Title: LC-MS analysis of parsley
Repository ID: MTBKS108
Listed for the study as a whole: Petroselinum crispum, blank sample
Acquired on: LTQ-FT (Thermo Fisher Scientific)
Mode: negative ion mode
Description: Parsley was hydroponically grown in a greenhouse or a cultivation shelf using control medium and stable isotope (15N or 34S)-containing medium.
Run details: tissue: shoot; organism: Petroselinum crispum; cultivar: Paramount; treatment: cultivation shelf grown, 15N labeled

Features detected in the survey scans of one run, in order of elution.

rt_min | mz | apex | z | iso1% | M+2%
28.59 | 381.154 | 3.4e4 | - | - | -
28.59 | 267.109 | 3.4e4 | - | - | -
28.59 | 117.438 | 2.2e4 | - | - | -
28.63 | 675.250 | 1.0e5 | 1 | 26 | -
28.63 | 631.210 | 6.2e4 | 1 | 28 | -
28.63 | 587.158 | 4.5e4 | 1 | 27 | -
28.63 | 207.087 | 2.7e4 | - | - | -
28.63 | 629.267 | 2.6e4 | 1 | 21 | -
28.63 | 635.205 | 2.6e4 | 1 | 19 | -
28.63 | 649.226 | 2.1e4 | 1 | 42 | -
28.67 | 640.095 | 6.5e4 | 1 | 17 | -
28.67 | 935.200 | 6.1e4 | 1 | 37 | 16
28.67 | 253.093 | 5.4e4 | 1 | 13 | -
28.67 | 919.237 | 4.6e4 | 1 | 40 | 14
28.67 | 339.094 | 3.7e4 | 1 | 13 | -
28.67 | 427.110 | 3.6e4 | 1 | 12 | -
28.67 | 611.142 | 3.4e4 | 1 | 24 | -
28.67 | 117.439 | 3.2e4 | - | - | -
28.67 | 751.232 | 2.6e4 | 1 | 47 | -
28.71 | 749.274 | 3.7e4 | 1 | 22 | -
28.71 | 609.166 | 3.7e4 | - | - | -
28.71 | 703.232 | 2.2e4 | 1 | 28 | -
28.75 | 765.269 | 6.0e4 | 1 | 27 | -
28.75 | 471.172 | 3.5e4 | 1 | 22 | -
28.75 | 455.177 | 2.7e4 | 1 | 22 | -
28.75 | 639.215 | 2.3e4 | 1 | 30 | -
28.83 | 655.246 | 6.4e4 | 1 | 27 | -
28.83 | 775.144 | 4.9e4 | 1 | 28 | 13
28.87 | 449.203 | 2.2e4 | 1 | 16 | -
28.87 | 407.156 | 2.1e4 | 1 | 18 | -
28.95 | 381.153 | 3.9e4 | 1 | 20 | 15
28.99 | 309.119 | 2.3e4 | - | - | -
29.03 | 603.214 | 8.3e4 | 1 | 19 | -
29.03 | 361.114 | 7.3e4 | 1 | 15 | -
29.03 | 253.093 | 4.7e4 | 1 | 10 | -
29.03 | 345.083 | 4.4e4 | 1 | 14 | -
29.07 | 785.273 | 9.8e4 | 1 | 35 | 7
29.07 | 645.225 | 8.2e4 | 1 | 27 | -
29.07 | 589.235 | 2.5e4 | 1 | 23 | -
29.07 | 339.093 | 2.2e4 | 1 | 13 | -
29.11 | 295.104 | 8.3e4 | - | - | -
29.11 | 625.139 | 7.0e4 | 1 | 21 | 8
29.11 | 573.204 | 4.0e4 | 1 | 16 | -
29.11 | 640.095 | 3.2e4 | 1 | 20 | -
29.11 | 935.199 | 2.8e4 | 1 | 37 | -
29.15 | 405.140 | 1.1e5 | 1 | 16 | -
29.15 | 601.212 | 5.9e4 | 1 | 22 | -
29.15 | 789.305 | 4.4e4 | 1 | 28 | -
29.15 | 479.141 | 4.1e4 | 1 | 19 | -
29.15 | 725.228 | 3.7e4 | 1 | 40 | -
29.15 | 679.213 | 3.4e4 | 1 | 23 | -
29.15 | 433.135 | 2.9e4 | 1 | 18 | -
29.15 | 649.225 | 2.9e4 | 1 | 27 | -
29.15 | 587.171 | 2.5e4 | 1 | 39 | -
29.19 | 353.145 | 6.0e4 | 1 | 16 | -
29.19 | 697.293 | 5.5e4 | 1 | 24 | -
29.19 | 449.203 | 2.8e4 | 1 | 19 | -
29.41 | 351.130 | 5.0e4 | 1 | 14 | -
29.52 | 537.182 | 7.8e4 | 1 | 22 | -
29.52 | 491.177 | 2.6e4 | 1 | 20 | -
29.56 | 773.344 | 1.1e5 | 1 | 35 | 8
29.56 | 363.166 | 5.3e4 | 1 | 19 | -
29.60 | 583.274 | 1.0e5 | 1 | 25 | -
29.60 | 497.187 | 6.2e4 | 1 | 20 | -
29.64 | 509.188 | 2.8e4 | - | - | -
29.67 | 795.293 | 3.5e4 | 1 | 36 | -
29.71 | 945.309 | 2.2e4 | 1 | 45 | -
29.74 | 494.115 | 2.2e4 | - | - | -
29.78 | 565.141 | 1.1e5 | 1 | 19 | 5
29.78 | 651.227 | 9.1e4 | 1 | 29 | 6
29.78 | 455.177 | 2.5e4 | - | - | -
29.89 | 541.214 | 1.2e5 | 1 | 25 | 2
29.89 | 219.100 | 2.6e4 | 1 | 8 | -
29.92 | 253.093 | 3.1e4 | - | - | -
29.96 | 509.187 | 3.9e4 | 1 | 20 | -
29.96 | 279.108 | 2.9e4 | - | - | -
29.99 | 727.193 | 8.9e4 | 1 | 28 | 7
29.99 | 391.161 | 3.1e4 | - | - | -
29.99 | 421.044 | 2.4e4 | 1 | 15 | -
30.07 | 337.150 | 2.0e4 | - | - | -
30.07 | 449.166 | 2.0e4 | 1 | 19 | -
30.10 | 773.217 | 1.0e5 | 1 | 30 | 5
30.10 | 565.141 | 9.6e4 | - | - | -
30.10 | 341.091 | 7.3e4 | 1 | 11 | 4
30.14 | 711.235 | 3.8e4 | 1 | 26 | 9
30.14 | 494.115 | 2.1e4 | - | - | -
30.18 | 375.166 | 8.8e4 | 1 | 20 | -
30.18 | 501.219 | 2.3e4 | - | - | -
30.25 | 507.208 | 2.5e4 | 1 | 21 | -
30.28 | 533.151 | 6.1e4 | 1 | 20 | -
30.42 | 839.319 | 2.1e4 | 1 | 42 | -
30.55 | 775.324 | 7.0e4 | 1 | 32 | 7
30.55 | 253.093 | 3.1e4 | 1 | 11 | -
30.55 | 513.182 | 2.8e4 | 1 | 23 | -
30.59 | 375.093 | 4.9e4 | 1 | 16 | -
30.59 | 329.088 | 3.8e4 | 1 | 16 | -
30.63 | 545.172 | 1.0e5 | 1 | 25 | 3
30.63 | 741.246 | 9.2e4 | 1 | 30 | 8
30.63 | 413.154 | 3.8e4 | - | - | -
30.67 | 843.277 | 8.3e4 | 1 | 35 | -
30.67 | 899.303 | 6.7e4 | 1 | 39 | 10
30.67 | 301.056 | 6.4e4 | 1 | 10 | -
30.67 | 533.151 | 5.1e4 | 1 | 20 | -
30.67 | 861.264 | 3.0e4 | - | - | -
30.67 | 725.250 | 2.7e4 | 1 | 30 | -
30.71 | 823.344 | 1.1e5 | 1 | 35 | 11
30.71 | 887.303 | 1.1e5 | 1 | 39 | 12
30.71 | 843.313 | 2.1e4 | 1 | 33 | -
30.74 | 411.187 | 2.7e4 | - | - | -
30.84 | 413.166 | 1.0e5 | 1 | 15 | -
30.84 | 367.161 | 2.4e4 | 1 | 17 | -
30.87 | 779.319 | 7.4e4 | 1 | 29 | 10
30.87 | 707.298 | 4.7e4 | 1 | 35 | 10
30.94 | 873.287 | 2.9e4 | 1 | 41 | -
30.94 | 861.264 | 2.8e4 | 1 | 41 | -
30.97 | 741.246 | 7.7e4 | 1 | 30 | -
30.97 | 649.211 | 6.4e4 | 1 | 26 | -
31.05 | 427.182 | 3.5e4 | 1 | 22 | -
31.16 | 469.156 | 4.5e4 | 1 | 22 | -
31.16 | 449.203 | 3.3e4 | 1 | 22 | -
31.20 | 301.056 | 5.8e4 | 1 | 13 | -
31.23 | 447.114 | 9.7e4 | 1 | 17 | -
31.23 | 483.135 | 9.4e4 | 1 | 19 | -
31.27 | 461.130 | 3.9e4 | 1 | 17 | -
31.27 | 253.093 | 2.5e4 | - | - | -
31.47 | 621.167 | 4.9e4 | 1 | 26 | -
31.47 | 409.171 | 3.5e4 | 1 | 23 | -
31.47 | 391.124 | 2.6e4 | 1 | 20 | -
31.51 | 437.130 | 9.2e4 | 1 | 19 | 2
31.51 | 505.156 | 2.6e4 | 1 | 23 | -
31.63 | 393.176 | 7.2e4 | 1 | 16 | -
31.71 | 523.203 | 3.7e4 | 1 | 21 | -
31.71 | 253.093 | 2.6e4 | 1 | 12 | -
31.75 | 475.109 | 3.2e4 | 1 | 20 | -
31.75 | 653.266 | 2.2e4 | 1 | 29 | -
31.79 | 467.159 | 2.2e4 | 1 | 17 | -
31.83 | 411.151 | 9.7e4 | 1 | 15 | -
31.83 | 469.156 | 2.8e4 | 1 | 19 | -
31.83 | 365.145 | 2.7e4 | 1 | 20 | -
31.83 | 253.093 | 2.6e4 | 1 | 12 | -
31.86 | 627.156 | 4.7e4 | 1 | 31 | -
31.86 | 377.182 | 2.6e4 | 1 | 20 | -
31.90 | 507.208 | 5.0e4 | 1 | 22 | 2
31.94 | 449.166 | 4.1e4 | 1 | 19 | 5
31.98 | 479.177 | 5.4e4 | 1 | 21 | -
32.02 | 351.129 | 6.0e4 | - | - | -
32.02 | 485.185 | 2.5e4 | 1 | 25 | -
32.02 | 547.131 | 2.2e4 | 1 | 18 | -
32.06 | 451.182 | 3.5e4 | 1 | 23 | -
32.09 | 705.261 | 1.0e5 | 1 | 33 | 6
32.13 | 359.098 | 8.5e4 | 1 | 14 | -
32.17 | 405.104 | 9.2e4 | 1 | 15 | -
32.24 | 569.209 | 2.0e4 | 1 | 30 | -
32.39 | 609.146 | 3.2e4 | 1 | 29 | 6
32.39 | 541.140 | 2.4e4 | 1 | 21 | -
32.47 | 457.192 | 8.7e4 | 1 | 17 | -
32.51 | 469.192 | 8.4e4 | 1 | 18 | -
32.51 | 597.203 | 2.5e4 | 1 | 21 | -
32.55 | 417.109 | 4.1e4 | 1 | 19 | -
32.59 | 405.140 | 6.4e4 | 1 | 19 | -
32.62 | 307.103 | 5.3e4 | - | - | -
32.66 | 667.246 | 8.1e4 | 1 | 31 | -
32.66 | 599.198 | 2.0e4 | 1 | 30 | -
32.74 | 725.220 | 4.6e4 | 1 | 30 | -
32.74 | 653.266 | 3.6e4 | 1 | 28 | -
32.74 | 757.278 | 2.2e4 | 1 | 24 | -
32.74 | 777.304 | 2.2e4 | 1 | 33 | -
32.74 | 668.126 | 2.2e4 | - | - | -
32.74 | 353.109 | 2.1e4 | 1 | 18 | -
32.78 | 413.167 | 9.9e4 | 1 | 18 | -
32.78 | 309.119 | 8.6e4 | - | - | -
32.78 | 727.267 | 7.4e4 | 1 | 33 | -
32.78 | 479.177 | 6.1e4 | 1 | 20 | -
32.78 | 653.170 | 4.4e4 | 1 | 28 | -
32.78 | 987.322 | 2.8e4 | 1 | 54 | 16
32.78 | 367.161 | 2.8e4 | 1 | 17 | -
32.78 | 253.093 | 2.6e4 | - | - | -
32.78 | 787.288 | 2.3e4 | 1 | 30 | -
32.82 | 793.123 | 1.1e5 | 1 | 26 | 5
32.82 | 787.325 | 6.5e4 | 1 | 34 | -
32.82 | 792.127 | 3.2e4 | - | - | -
32.82 | 465.162 | 3.1e4 | 1 | 27 | -
32.85 | 525.219 | 1.0e5 | 1 | 20 | -
32.92 | 655.282 | 8.6e4 | 1 | 28 | 5
32.96 | 393.177 | 6.5e4 | - | - | -
33.07 | 645.225 | 9.1e4 | 1 | 22 | 4
33.07 | 607.225 | 8.4e4 | 1 | 29 | 4
33.07 | 467.050 | 3.0e4 | 1 | 17 | -
33.11 | 789.340 | 4.6e4 | 1 | 38 | 11
33.11 | 669.262 | 3.1e4 | 1 | 27 | -
33.15 | 753.246 | 3.6e4 | 1 | 35 | -
33.15 | 857.367 | 2.6e4 | 1 | 44 | -
33.15 | 447.115 | 2.5e4 | - | - | -
33.15 | 631.282 | 2.4e4 | 1 | 24 | -
33.15 | 623.183 | 2.4e4 | 1 | 29 | -
33.19 | 315.072 | 5.6e4 | 1 | 13 | -
33.19 | 595.261 | 4.1e4 | 1 | 26 | -
33.26 | 747.235 | 2.9e4 | 1 | 37 | -
33.26 | 855.314 | 2.2e4 | 1 | 40 | -
33.30 | 565.177 | 7.3e4 | 1 | 22 | -
